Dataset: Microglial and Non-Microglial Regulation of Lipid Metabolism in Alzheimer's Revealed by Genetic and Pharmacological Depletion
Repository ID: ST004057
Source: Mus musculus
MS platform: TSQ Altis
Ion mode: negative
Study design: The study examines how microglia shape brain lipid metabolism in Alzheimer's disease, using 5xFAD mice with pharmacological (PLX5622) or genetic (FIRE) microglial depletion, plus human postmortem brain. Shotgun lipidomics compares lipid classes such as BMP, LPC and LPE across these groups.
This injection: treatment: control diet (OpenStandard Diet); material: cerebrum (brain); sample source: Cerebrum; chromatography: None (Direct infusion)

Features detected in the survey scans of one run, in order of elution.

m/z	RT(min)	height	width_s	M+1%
786.5	0.62	4.2e4	23	-
758.6	0.62	4.1e4	23	-
697.4	0.62	3.9e4	5	-
930.5	0.62	3.5e4	22	-
997.5	0.62	3.4e4	17	-
925.4	0.62	3.1e4	14	-
630.4	0.62	2.9e4	19	-
946.6	0.62	2.9e4	10	-
873.6	0.62	2.6e4	11	-
917.3	0.62	2.4e4	10	-
874.1	0.62	1.8e4	10	-
960.2	0.62	1.7e4	7	-
950.3	0.64	3.1e4	6	-
769.5	0.64	3.0e4	18	-
943.9	0.64	2.7e4	10	-
987.5	0.64	2.6e4	23	-
955.0	0.64	2.3e4	7	-
896.9	0.64	2.2e4	5	-
915.9	0.64	2.1e4	5	-
670.5	0.64	2.0e4	20	-
540.0	0.64	1.7e4	12	-
714.4	0.65	3.6e4	7	-
968.9	0.65	3.6e4	9	-
903.4	0.65	3.4e4	10	59
956.3	0.65	3.0e4	19	-
920.1	0.65	2.8e4	12	-
940.5	0.65	1.9e4	9	-
572.8	0.65	1.8e4	7	-
981.7	0.67	4.0e4	6	58
508.3	0.67	3.6e4	23	-
782.7	0.67	3.4e4	21	-
932.7	0.67	3.4e4	18	-
522.2	0.67	3.1e4	15	-
819.8	0.67	3.0e4	5	-
905.9	0.67	2.9e4	9	-
979.1	0.67	2.7e4	13	-
875.1	0.69	4.1e4	7	-
897.9	0.69	3.8e4	17	67
620.0	0.69	3.2e4	13	-
860.8	0.69	3.1e4	8	-
